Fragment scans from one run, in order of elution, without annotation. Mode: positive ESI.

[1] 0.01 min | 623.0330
Big peaks [above 33% of base peak]: m/z 477.9876, 540.0051, 558.0175, 623.0320
Mid-size peaks [8-33%]: m/z 289.9431, 331.9543, 351.9602, 393.9684, 413.9761, 415.9725, 455.9851, 475.9933, 541.0098
Small peaks [below 8%]: m/z 457.9817

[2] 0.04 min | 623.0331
Big peaks [above 33% of base peak]: m/z 477.9890, 540.0064, 623.0322
Mid-size peaks [8-33%]: m/z 331.9530, 351.9577, 393.9713, 413.9752, 415.9715, 455.9861, 475.9930, 541.0074, 558.0175
Small peaks [below 8%]: m/z 289.9428, 457.9814

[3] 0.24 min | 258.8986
Big peaks [above 33% of base peak]: m/z 104.1060, 124.9990, 140.0677, 184.0733
Mid-size peaks [8-33%]: m/z 98.9832, 105.1096, 166.0629, 198.9766
Small peaks [below 8%]: m/z 122.9263, 126.0026, 141.0710, 167.9725, 185.0805, 214.0079

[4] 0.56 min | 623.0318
Big peaks [above 33% of base peak]: m/z 477.9878, 540.0066, 558.0165, 623.0314
Mid-size peaks [8-33%]: m/z 331.9548, 351.9617, 393.9679, 413.9787, 415.9713, 455.9885, 475.9937, 541.0096
Small peaks [below 8%]: m/z 291.9381, 395.9639

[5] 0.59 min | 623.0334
Big peaks [above 33% of base peak]: m/z 477.9883, 540.0048, 558.0188, 623.0315
Mid-size peaks [8-33%]: m/z 289.9407, 331.9535, 351.9581, 393.9698, 413.9737, 415.9701, 455.9877, 475.9932, 541.0087
Small peaks [below 8%]: m/z 353.9527

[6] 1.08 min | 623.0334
Big peaks [above 33% of base peak]: m/z 477.9893, 540.0066, 558.0163, 623.0332
Mid-size peaks [8-33%]: m/z 331.9553, 351.9586, 393.9693, 413.9757, 415.9724, 455.9859, 475.9923, 541.0110
Small peaks [below 8%]: m/z 289.9444, 353.9588

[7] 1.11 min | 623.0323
Big peaks [above 33% of base peak]: m/z 477.9893, 540.0065, 623.0323
Mid-size peaks [8-33%]: m/z 289.9429, 331.9528, 351.9587, 393.9692, 413.9769, 415.9734, 455.9857, 475.9923, 541.0107, 558.0162
Small peaks [below 8%]: m/z 353.9560

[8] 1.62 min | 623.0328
Big peaks [above 33% of base peak]: m/z 477.9893, 540.0053, 558.0167, 623.0310
Mid-size peaks [8-33%]: m/z 289.9446, 331.9537, 351.9550, 393.9709, 413.9754, 415.9669, 455.9886, 475.9942, 541.0114
Small peaks [below 8%]: m/z 457.9853

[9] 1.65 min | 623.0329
Big peaks [above 33% of base peak]: m/z 477.9896, 540.0063, 558.0161, 623.0330
Mid-size peaks [8-33%]: m/z 289.9441, 331.9519, 351.9587, 393.9711, 413.9761, 415.9726, 455.9865, 457.9855, 475.9936, 541.0095

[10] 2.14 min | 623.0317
Big peaks [above 33% of base peak]: m/z 540.0062, 623.0314
Mid-size peaks [8-33%]: m/z 331.9526, 351.9589, 393.9688, 413.9754, 415.9688, 455.9863, 475.9917, 477.9866, 541.0055, 558.0166
Small peaks [below 8%]: m/z 289.9406, 353.9541

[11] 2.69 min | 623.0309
Big peaks [above 33% of base peak]: m/z 477.9903, 540.0051, 558.0161, 623.0318
Mid-size peaks [8-33%]: m/z 289.9395, 331.9543, 351.9587, 393.9692, 413.9755, 415.9719, 455.9855, 475.9930, 541.0099
Small peaks [below 8%]: m/z 457.9803

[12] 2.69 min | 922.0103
Big peaks [above 33% of base peak]: m/z 922.0123
Mid-size peaks [8-33%]: m/z 301.0705
Small peaks [below 8%]: m/z 279.0859, 280.0699, 301.0125, 301.1501, 302.0354, 302.0663, 543.9113, 565.9774, 622.0457, 677.9708, 790.0082, 790.9843

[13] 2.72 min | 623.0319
Big peaks [above 33% of base peak]: m/z 477.9897, 540.0048, 558.0168, 623.0330
Mid-size peaks [8-33%]: m/z 331.9537, 351.9573, 393.9679, 413.9762, 415.9721, 455.9864, 475.9952, 541.0065
Small peaks [below 8%]: m/z 353.9561, 457.9857

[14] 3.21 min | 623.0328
Big peaks [above 33% of base peak]: m/z 477.9891, 540.0064, 558.0158, 623.0331
Mid-size peaks [8-33%]: m/z 331.9525, 351.9585, 393.9709, 413.9756, 415.9694, 455.9868, 457.9850, 475.9947, 541.0134
Small peaks [below 8%]: m/z 289.9411

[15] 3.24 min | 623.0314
Big peaks [above 33% of base peak]: m/z 477.9902, 540.0065, 558.0179, 623.0319
Mid-size peaks [8-33%]: m/z 289.9452, 331.9513, 351.9560, 393.9696, 413.9771, 415.9739, 455.9879, 475.9932, 541.0121
Small peaks [below 8%]: m/z 457.9806

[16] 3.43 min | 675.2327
Big peaks [above 33% of base peak]: m/z 253.1579
Mid-size peaks [8-33%]: m/z 127.0409, 254.1306, 254.1644, 271.1620
Small peaks [below 8%]: m/z 111.0755, 143.0846, 159.0835, 163.0447, 180.0623, 186.1341, 227.1225, 253.0800, 261.1605

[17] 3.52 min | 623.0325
Big peaks [above 33% of base peak]: m/z 477.9889, 540.0067, 623.0319
Mid-size peaks [8-33%]: m/z 331.9529, 393.9700, 413.9764, 415.9717, 455.9868, 475.9936, 541.0096, 558.0168
Small peaks [below 8%]: m/z 289.9442, 351.9589, 457.9807

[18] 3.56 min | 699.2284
Big peaks [above 33% of base peak]: m/z 619.2690, 620.2774, 699.2307
Mid-size peaks [8-33%]: m/z 185.0453, 365.1075, 457.2158, 619.1934
Small peaks [below 8%]: m/z 145.0539, 347.0886, 437.0793, 617.2672, 621.2488, 683.1636, 697.1870

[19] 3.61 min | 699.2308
Big peaks [above 33% of base peak]: m/z 619.2731, 620.2750
Mid-size peaks [8-33%]: m/z 347.0909, 619.1889
Small peaks [below 8%]: m/z 145.0422, 159.1225, 179.0854, 260.1563, 277.1409, 365.0948, 500.2699, 619.1237, 621.2795, 641.1161

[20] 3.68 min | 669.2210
Big peaks [above 33% of base peak]: m/z 589.2612
Mid-size peaks [8-33%]: m/z 590.2650, 622.0202, 669.2280
Small peaks [below 8%]: m/z 246.9807, 277.1576, 317.0770, 335.0903, 587.2520, 589.0430, 589.1282, 591.2111, 591.2825, 621.9688

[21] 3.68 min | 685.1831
Big peaks [above 33% of base peak]: m/z 685.1855
Mid-size peaks [8-33%]: m/z 371.1496, 553.1530, 589.2690
Small peaks [below 8%]: m/z 333.0521, 369.0695, 389.1669, 409.1064, 473.1937, 571.1490, 621.9657, 622.0049, 622.0391, 669.2210

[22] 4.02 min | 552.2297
Big peaks [above 33% of base peak]: m/z 552.2284
Mid-size peaks [8-33%]: m/z 108.0887, 148.0068, 157.0917, 255.2095, 256.2138, 393.2347, 411.2556, 500.2209, 500.2554, 516.2211, 518.2291, 534.2093, 536.2349

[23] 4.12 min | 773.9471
Big peaks [above 33% of base peak]: m/z 462.2650, 480.2751
Mid-size peaks [8-33%]: m/z 337.2504, 463.2685, 464.2676, 481.2797, 498.2862, 499.2897, 516.2972
Small peaks [below 8%]: m/z 319.2404, 338.2532, 482.2791, 500.2869, 517.3005

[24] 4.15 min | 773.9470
Big peaks [above 33% of base peak]: m/z 462.2654, 480.2762
Mid-size peaks [8-33%]: m/z 337.2505, 463.2687, 464.2665, 481.2794, 498.2867, 499.2898, 516.2979
Small peaks [below 8%]: m/z 319.2413, 338.2538, 482.2777, 500.2891, 517.3015

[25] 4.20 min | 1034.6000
Big peaks [above 33% of base peak]: m/z 462.2659, 480.2763, 498.2869
Mid-size peaks [8-33%]: m/z 337.2509, 463.2691, 464.2672, 481.2796, 499.2899, 516.2965
Small peaks [below 8%]: m/z 482.2783, 500.2877, 517.3007, 1031.5934, 1032.5974

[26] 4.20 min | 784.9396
Big peaks [above 33% of base peak]: m/z 462.2656, 480.2762, 538.2791
Mid-size peaks [8-33%]: m/z 184.0722, 337.2471, 463.2708, 481.2813, 498.2864, 502.2592, 516.2960, 520.2695, 539.2850, 540.2842
Small peaks [below 8%]: m/z 499.2879

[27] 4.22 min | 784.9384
Big peaks [above 33% of base peak]: m/z 462.2667, 480.2752, 538.2798
Mid-size peaks [8-33%]: m/z 184.0724, 337.2508, 413.2638, 463.2668, 481.2826, 498.2856, 499.2872, 502.2569, 520.2670, 539.2826, 540.2812

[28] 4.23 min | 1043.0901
Big peaks [above 33% of base peak]: m/z 462.2664, 480.2759, 498.2875, 516.2975, 538.2802, 1031.5952
Mid-size peaks [8-33%]: m/z 463.2712, 481.2790, 499.2898, 517.3005, 539.2841, 540.2840, 1032.6000, 1033.6056

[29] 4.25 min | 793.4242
Big peaks [above 33% of base peak]: m/z 462.2643, 480.2765
Mid-size peaks [8-33%]: m/z 337.2500, 463.2683, 464.2672, 481.2789, 498.2862, 500.2137, 538.2775
Small peaks [below 8%]: m/z 338.2517, 482.2802, 516.2909, 539.2841, 560.2675

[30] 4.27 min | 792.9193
Big peaks [above 33% of base peak]: m/z 462.2661, 480.2759
Mid-size peaks [8-33%]: m/z 337.2517, 463.2672, 464.2671, 481.2812, 498.2889, 500.2103, 538.2794, 554.2495
Small peaks [below 8%]: m/z 338.2512, 520.2671, 539.2809, 560.2770

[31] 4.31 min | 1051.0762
Big peaks [above 33% of base peak]: m/z 462.2731, 480.2728, 498.2902, 538.2815
Mid-size peaks [8-33%]: m/z 463.2724, 464.2726, 481.2845, 499.2826, 516.3013, 517.2938, 520.2674, 539.2836, 1031.5463, 1031.5966

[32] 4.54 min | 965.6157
Big peaks [above 33% of base peak]: m/z 412.2826, 430.2934, 466.3137
Mid-size peaks [8-33%]: m/z 337.2513, 413.2859, 431.2961, 448.3033, 464.2806, 467.3167
Small peaks [below 8%]: m/z 319.2401, 338.2537, 414.2903, 449.3066, 465.2849

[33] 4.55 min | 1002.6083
Big peaks [above 33% of base peak]: m/z 464.2810
Mid-size peaks [8-33%]: m/z 465.2839, 466.2827, 482.2915
Small peaks [below 8%]: m/z 201.1632, 208.0638, 339.2677, 467.2841, 483.2945, 484.2939, 500.3015

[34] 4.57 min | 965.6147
Big peaks [above 33% of base peak]: m/z 412.2828, 430.2931
Mid-size peaks [8-33%]: m/z 337.2508, 413.2856, 431.2959, 448.3029, 464.2812, 466.3141
Small peaks [below 8%]: m/z 319.2404, 338.2537, 414.2880, 449.3076, 465.2858, 467.3185

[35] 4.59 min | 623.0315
Big peaks [above 33% of base peak]: m/z 477.9882, 540.0064, 623.0321
Mid-size peaks [8-33%]: m/z 331.9519, 393.9688, 413.9777, 415.9714, 455.9890, 475.9922, 541.0107, 558.0157
Small peaks [below 8%]: m/z 289.9434, 351.9604, 457.9815

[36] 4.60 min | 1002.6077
Big peaks [above 33% of base peak]: m/z 464.2813
Mid-size peaks [8-33%]: m/z 465.2845, 466.2830, 482.2918
Small peaks [below 8%]: m/z 201.1633, 208.0638, 339.2677, 467.2841, 483.2957, 484.2920, 500.3028, 999.6077

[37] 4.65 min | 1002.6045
Big peaks [above 33% of base peak]: m/z 464.2812
Mid-size peaks [8-33%]: m/z 465.2841, 466.2830, 482.2905
Small peaks [below 8%]: m/z 201.1631, 208.0638, 339.2658, 467.2846, 483.2949, 484.2929, 500.3021, 501.3091

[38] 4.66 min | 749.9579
Big peaks [above 33% of base peak]: m/z 464.2813
Mid-size peaks [8-33%]: m/z 465.2845, 466.2819, 482.2931
Small peaks [below 8%]: m/z 126.0210, 175.1476, 184.0709, 201.1638, 208.0646, 215.1769, 339.2669, 467.2811, 483.2963, 484.2820

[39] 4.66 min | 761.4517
Big peaks [above 33% of base peak]: m/z 184.0728, 464.2809, 465.2857, 522.2837
Mid-size peaks [8-33%]: m/z 466.2799, 482.2888, 486.2654, 487.2650, 504.2741, 523.2844
Small peaks [below 8%]: m/z 185.0737, 483.3014, 505.2733, 524.2887

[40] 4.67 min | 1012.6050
Big peaks [above 33% of base peak]: m/z 464.2819
Mid-size peaks [8-33%]: m/z 465.2836, 466.2820, 482.2922, 522.2825
Small peaks [below 8%]: m/z 339.2665, 462.2682, 480.2782, 483.2965, 486.2645, 500.3042, 504.2775, 505.2787, 523.2855

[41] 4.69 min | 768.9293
Big peaks [above 33% of base peak]: m/z 464.2811
Mid-size peaks [8-33%]: m/z 465.2830, 482.2925, 486.2685, 504.2677, 522.2822, 523.2791
Small peaks [below 8%]: m/z 184.0801, 201.1658, 339.2634, 466.2797, 502.2229, 505.2914, 538.2665

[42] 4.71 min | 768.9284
Big peaks [above 33% of base peak]: m/z 464.2830, 522.2874
Mid-size peaks [8-33%]: m/z 339.2680, 465.2862, 482.2969, 504.2792
Small peaks [below 8%]: m/z 184.0776, 466.2838, 486.2424, 500.3046, 502.2256, 523.2922, 538.2582, 544.2732

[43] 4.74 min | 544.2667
Big peaks [above 33% of base peak]: m/z 544.2645
Mid-size peaks [8-33%]: m/z 184.0733, 242.0088, 321.2609, 464.2829, 518.2097, 526.2610, 538.2573
Small peaks [below 8%]: m/z 171.1190, 339.2577, 510.2066, 518.1597, 541.2548, 542.2314

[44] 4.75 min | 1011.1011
Big peaks [above 33% of base peak]: m/z 464.2799, 482.2922, 500.3010, 522.2843
Mid-size peaks [8-33%]: m/z 285.2587, 462.2674, 465.2870, 480.2796, 483.2999, 498.2787, 501.3063, 504.2712, 519.2938, 523.2857

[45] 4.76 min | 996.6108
Big peaks [above 33% of base peak]: m/z 464.2810
Mid-size peaks [8-33%]: m/z 465.2845, 482.2906, 500.3016
Small peaks [below 8%]: m/z 126.0216, 285.2560, 286.2613, 339.2669, 466.2815, 483.2954, 501.3046

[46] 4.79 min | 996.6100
Big peaks [above 33% of base peak]: m/z 464.2805
Mid-size peaks [8-33%]: m/z 465.2848, 482.2899, 500.3032
Small peaks [below 8%]: m/z 339.2665, 466.2877, 483.2951, 501.3092, 522.2819

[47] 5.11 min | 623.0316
Big peaks [above 33% of base peak]: m/z 477.9870, 540.0058, 558.0192, 623.0314
Mid-size peaks [8-33%]: m/z 331.9524, 351.9567, 393.9702, 395.2921, 413.9737, 415.9716, 455.9868, 475.9922, 541.0140
Small peaks [below 8%]: m/z 457.9785

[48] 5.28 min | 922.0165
Big peaks [above 33% of base peak]: m/z 922.0170
Small peaks [below 8%]: m/z 164.9159, 184.0682, 186.0803, 227.1015, 257.1367, 285.2506, 337.2554, 356.2382, 464.2640, 544.2800, 677.9423, 789.9285, 789.9826

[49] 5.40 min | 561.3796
Big peaks [above 33% of base peak]: m/z 184.0745
Mid-size peaks [8-33%]: m/z 104.1056, 141.0196, 146.9814, 147.1161, 161.1349, 189.1667, 215.1779, 255.2090, 257.2224, 367.3244, 368.3382, 385.3331, 450.2973

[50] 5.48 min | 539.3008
Big peaks [above 33% of base peak]: m/z 184.0730, 459.3426
Mid-size peaks [8-33%]: m/z 441.3312, 460.3439, 461.3506
Small peaks [below 8%]: m/z 119.0844, 142.9373, 148.0047, 184.0237, 264.0613, 423.3221, 442.3315, 459.2366, 477.3489

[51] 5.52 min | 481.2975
Big peaks [above 33% of base peak]: m/z 184.0729
Mid-size peaks [8-33%]: m/z 121.1002, 133.1029, 145.1004, 147.1184, 157.1010, 159.1162, 161.1310, 185.0707, 239.1803, 241.1949, 253.1950, 255.2086, 257.2285

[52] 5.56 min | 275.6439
Big peaks [above 33% of base peak]: m/z 184.0733, 214.9430, 240.1004, 252.9552, 256.0009, 270.9641, 274.0104
Mid-size peaks [8-33%]: m/z 104.1085, 125.0023, 149.0085, 181.0233, 196.9376, 232.9479, 237.9971

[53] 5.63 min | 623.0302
Big peaks [above 33% of base peak]: m/z 477.9908, 540.0078, 623.0311
Mid-size peaks [8-33%]: m/z 331.9468, 351.9532, 393.9667, 413.9771, 415.9767, 455.9878, 475.9898, 541.0099, 558.0187
Small peaks [below 8%]: m/z 125.9892, 289.9452

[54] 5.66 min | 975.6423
Big peaks [above 33% of base peak]: m/z 184.0718, 482.3207, 494.3228
Mid-size peaks [8-33%]: m/z 104.1057, 483.3197, 494.2464, 495.3257, 504.3018
Small peaks [below 8%]: m/z 445.2176, 464.3045, 476.3072, 496.3340, 505.2946, 516.3033

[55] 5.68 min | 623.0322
Big peaks [above 33% of base peak]: m/z 477.9890, 540.0048, 623.0327
Mid-size peaks [8-33%]: m/z 331.9513, 351.9623, 393.9711, 413.9778, 415.9708, 455.9830, 475.9954, 540.9869, 541.0194, 558.0190
Small peaks [below 8%]: m/z 289.9407

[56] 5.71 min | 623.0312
Big peaks [above 33% of base peak]: m/z 540.0048, 623.0315
Mid-size peaks [8-33%]: m/z 289.9445, 331.9514, 351.9563, 393.9731, 413.9731, 415.9720, 455.9878, 475.9939, 477.9872, 541.0089, 558.0201
Small peaks [below 8%]: m/z 478.9704

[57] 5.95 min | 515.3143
Big peaks [above 33% of base peak]: m/z 459.2458
Mid-size peaks [8-33%]: m/z 104.1069, 146.9811, 313.2720
Small peaks [below 8%]: m/z 184.0725, 240.0953, 313.1953, 314.2798, 367.3359, 415.2170, 457.2331, 460.2516, 478.3280

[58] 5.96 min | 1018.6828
Big peaks [above 33% of base peak]: m/z 184.0729, 496.3376, 522.3527
Mid-size peaks [8-33%]: m/z 104.1071, 497.3428, 518.3188, 523.3562
Small peaks [below 8%]: m/z 185.0765, 459.2482, 478.3288, 498.3419, 519.3256, 524.3607, 1018.6896

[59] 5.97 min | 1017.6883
Big peaks [above 33% of base peak]: m/z 184.0730, 496.3393
Mid-size peaks [8-33%]: m/z 104.1071, 497.3449, 518.3184, 522.3553, 523.3602
Small peaks [below 8%]: m/z 185.0760, 459.2437, 478.3336, 498.3483, 519.3215, 520.3332, 1017.6890

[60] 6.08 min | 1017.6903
Big peaks [above 33% of base peak]: m/z 184.0727, 496.3385, 522.3536
Mid-size peaks [8-33%]: m/z 104.1068, 497.3410, 510.3545, 523.3568, 544.3354
Small peaks [below 8%]: m/z 478.3278, 498.3451, 504.3424, 518.3080, 524.3566, 1017.6823

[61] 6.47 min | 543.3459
Big peaks [above 33% of base peak]: m/z 104.1070, 487.2769
Mid-size peaks [8-33%]: m/z 146.9809, 341.3043, 485.2651, 488.2782
Small peaks [below 8%]: m/z 184.0753, 301.1432, 339.2881, 342.2654, 342.3075, 443.2481, 486.2448, 487.1579

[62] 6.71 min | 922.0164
Big peaks [above 33% of base peak]: m/z 922.0156
Mid-size peaks [8-33%]: m/z 146.9792, 184.0680, 301.1425
Small peaks [below 8%]: m/z 131.1276, 260.8735, 283.0182, 300.2841, 341.3124, 504.3448, 578.2838, 737.5070, 782.5406, 782.5914

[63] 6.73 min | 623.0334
Big peaks [above 33% of base peak]: m/z 540.0049, 623.0316
Mid-size peaks [8-33%]: m/z 283.0160, 331.9518, 341.3055, 351.9572, 393.9718, 413.9724, 415.9737, 455.9887, 475.9889, 477.9877, 541.0081, 558.0129

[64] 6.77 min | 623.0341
Big peaks [above 33% of base peak]: m/z 540.0066, 558.0192, 623.0305
Mid-size peaks [8-33%]: m/z 331.9485, 393.9649, 413.9797, 415.9721, 455.9897, 475.9945, 477.9879, 541.0054
Small peaks [below 8%]: m/z 333.9466, 351.9434, 457.9842

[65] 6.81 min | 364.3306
Big peaks [above 33% of base peak]: m/z 364.3311
Mid-size peaks [8-33%]: m/z 126.0627
Small peaks [below 8%]: m/z 139.0770, 151.1537, 294.3145, 336.3347

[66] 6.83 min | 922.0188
Big peaks [above 33% of base peak]: m/z 922.0183
Mid-size peaks [8-33%]: m/z 184.0695, 301.1393, 337.2614
Small peaks [below 8%]: m/z 111.1200, 140.0555, 142.9412, 146.9817, 302.1427, 723.5034, 748.4881, 749.5060, 782.5835, 783.5746

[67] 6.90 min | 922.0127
Big peaks [above 33% of base peak]: m/z 922.0107
Mid-size peaks [8-33%]: m/z 104.1043, 146.9827, 184.0709, 301.1439, 723.4949
Small peaks [below 8%]: m/z 162.1465, 164.9234, 489.0813, 599.5029, 737.4981, 782.5520, 783.5489, 808.5814

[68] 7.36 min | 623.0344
Big peaks [above 33% of base peak]: m/z 477.9890, 540.0075, 558.0161, 623.0316
Mid-size peaks [8-33%]: m/z 269.9406, 331.9520, 393.9697, 413.9725, 415.9730, 455.9851, 457.9861, 475.9855, 541.0084
Small peaks [below 8%]: m/z 287.9440

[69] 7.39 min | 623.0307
Big peaks [above 33% of base peak]: m/z 477.9833, 540.0069, 558.0187, 623.0331
Mid-size peaks [8-33%]: m/z 329.9638, 331.9507, 351.9608, 393.9719, 413.9705, 415.9723, 455.9842, 457.9796, 475.9903, 541.0071

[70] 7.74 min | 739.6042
Big peaks [above 33% of base peak]: m/z 184.0731
Mid-size peaks [8-33%]: m/z 185.0767, 381.2943
Small peaks [below 8%]: m/z 146.9827, 186.0776, 279.2692, 351.2263, 355.1811, 381.2337, 382.3046, 536.5078, 537.5073, 683.4302, 683.5047

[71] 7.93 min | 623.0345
Big peaks [above 33% of base peak]: m/z 540.0064, 623.0357
Mid-size peaks [8-33%]: m/z 289.9388, 331.9545, 353.9513, 393.9632, 413.9716, 415.9680, 455.9850, 457.9878, 475.9870, 477.9808, 540.9884, 558.0089

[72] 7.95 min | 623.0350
Big peaks [above 33% of base peak]: m/z 477.9908, 540.0072, 623.0344
Mid-size peaks [8-33%]: m/z 289.9375, 331.9600, 393.9679, 413.9751, 415.9734, 455.9858, 475.9628, 476.0002, 539.9352, 540.9891, 558.0035

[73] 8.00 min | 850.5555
Big peaks [above 33% of base peak]: m/z 146.9807, 184.0718, 599.5051, 723.4890, 782.5630, 783.5684
Mid-size peaks [8-33%]: m/z 577.5125, 578.5294, 600.4773, 724.4979, 737.4929, 782.4423, 796.5092, 796.5943

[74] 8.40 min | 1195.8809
Big peaks [above 33% of base peak]: m/z 184.0723, 782.5626, 783.5812, 796.5810, 797.5773, 834.5888
Mid-size peaks [8-33%]: m/z 146.9785, 770.5246, 774.5932, 808.5616, 808.6187, 812.5881, 822.5993, 835.6014

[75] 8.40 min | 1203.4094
Big peaks [above 33% of base peak]: m/z 184.0717, 782.5660, 796.5787, 797.5858, 834.6025
Mid-size peaks [8-33%]: m/z 783.5760, 808.5505, 808.5881, 822.6038, 834.4995, 834.5485, 835.5860, 835.6042, 860.6227

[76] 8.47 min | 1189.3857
Big peaks [above 33% of base peak]: m/z 184.0738, 782.5751, 783.5687, 796.5843, 797.5843, 834.6093
Mid-size peaks [8-33%]: m/z 770.5696, 774.6247, 780.5526, 782.5193, 783.5087, 798.5861, 809.5890, 835.6096

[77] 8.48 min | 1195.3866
Big peaks [above 33% of base peak]: m/z 184.0741, 782.5724, 796.5848
Mid-size peaks [8-33%]: m/z 146.9841, 723.4995, 737.5124, 738.4877, 774.6044, 782.5059, 783.5649, 784.5796, 797.5871, 822.5980, 834.6129

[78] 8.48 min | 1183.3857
Big peaks [above 33% of base peak]: m/z 184.0728, 774.5934, 782.5654, 796.5898, 797.5754, 834.6019
Mid-size peaks [8-33%]: m/z 768.5547, 783.5688, 798.5877, 807.6393, 808.5764, 809.6052, 822.6055, 835.6104

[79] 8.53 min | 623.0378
Big peaks [above 33% of base peak]: m/z 477.9932, 540.0066, 558.0231, 623.0296
Mid-size peaks [8-33%]: m/z 329.9574, 331.9552, 351.9653, 393.9709, 413.9856, 415.9755, 455.9840, 456.9691, 475.9840, 540.9926

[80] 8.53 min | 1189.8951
Big peaks [above 33% of base peak]: m/z 184.0714, 782.5701, 796.5844, 797.5854, 834.6074
Mid-size peaks [8-33%]: m/z 774.6019, 783.5850, 807.6357, 808.5866, 809.5833, 809.6398, 811.6285, 822.6020, 835.6069

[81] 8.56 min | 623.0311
Big peaks [above 33% of base peak]: m/z 393.9768, 477.9877, 540.0108, 558.0193, 623.0377
Mid-size peaks [8-33%]: m/z 184.0771, 309.9504, 331.9544, 351.9635, 413.9806, 415.9648, 455.9813, 475.9832, 541.0126

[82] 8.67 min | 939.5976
Big peaks [above 33% of base peak]: m/z 939.6017
Mid-size peaks [8-33%]: m/z 146.9824, 184.0761, 627.5257, 751.5296, 810.5980, 811.5978
Small peaks [below 8%]: m/z 146.9565, 246.9032, 305.9764, 746.4909, 806.5843, 808.5610, 937.5972

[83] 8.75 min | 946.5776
Big peaks [above 33% of base peak]: m/z 146.9801, 627.5351, 751.5099, 810.6037, 811.5736
Mid-size peaks [8-33%]: m/z 606.5729, 628.5034, 628.5474, 752.5338, 812.6014
Small peaks [below 8%]: m/z 184.0743, 526.3174, 605.5432, 808.5706

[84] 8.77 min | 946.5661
Big peaks [above 33% of base peak]: m/z 146.9831, 627.5352, 751.5262, 810.6033, 811.5989
Mid-size peaks [8-33%]: m/z 605.5415, 628.5385, 752.5191, 810.4641, 812.6205
Small peaks [below 8%]: m/z 184.0712, 579.5387, 812.5422, 813.6408

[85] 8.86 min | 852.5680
Big peaks [above 33% of base peak]: m/z 146.9824, 725.5109, 784.5829
Mid-size peaks [8-33%]: m/z 184.0775, 577.5171, 579.5430, 599.5082, 601.5176, 666.4906, 723.4636, 724.4981, 726.4986, 782.5546, 785.5894

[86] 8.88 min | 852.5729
Big peaks [above 33% of base peak]: m/z 146.9808, 784.5771
Mid-size peaks [8-33%]: m/z 184.0538, 184.0734, 579.5381, 601.5124, 602.5100, 723.5107, 725.5104, 726.5167, 782.5440, 782.5876, 783.5575, 785.5854

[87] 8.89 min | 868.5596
Big peaks [above 33% of base peak]: m/z 146.9805, 627.5352, 751.5345, 810.6044, 811.5936
Mid-size peaks [8-33%]: m/z 184.0730, 605.5534, 606.5590, 614.5232, 628.5407, 752.5256, 796.5716, 797.5917, 812.6086

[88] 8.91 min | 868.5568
Big peaks [above 33% of base peak]: m/z 146.9843, 627.5294, 751.5158, 810.6035, 811.5745
Mid-size peaks [8-33%]: m/z 605.5438, 628.5413, 629.5505, 752.5298, 796.5609, 796.5867, 810.4682, 811.6207, 812.6107

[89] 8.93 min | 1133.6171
Big peaks [above 33% of base peak]: m/z 1133.6240
Mid-size peaks [8-33%]: m/z 184.0715, 810.6089
Small peaks [below 8%]: m/z 184.0425, 185.0770, 343.2137, 627.5212, 725.5132, 784.5436, 785.5935, 796.5751, 797.5537, 811.6075, 868.5990

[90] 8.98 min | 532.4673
Big peaks [above 33% of base peak]: m/z 183.0617, 190.1200, 363.8060, 530.4359, 530.4960, 530.5382

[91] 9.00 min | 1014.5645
Big peaks [above 33% of base peak]: m/z 751.5232, 810.5931, 811.6061
Mid-size peaks [8-33%]: m/z 146.9812, 184.0744, 605.5287, 627.5300, 752.5389, 784.5748, 810.4906, 812.5700, 812.6032
Small peaks [below 8%]: m/z 628.5474, 878.5797

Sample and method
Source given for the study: animalia
MS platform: maXis
Preparation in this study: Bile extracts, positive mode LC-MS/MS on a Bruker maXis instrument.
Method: positive mode LC-MS/MS, maXis
Material: bile
Data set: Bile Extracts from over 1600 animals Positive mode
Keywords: Bile Acids, Animals, Bile Salts
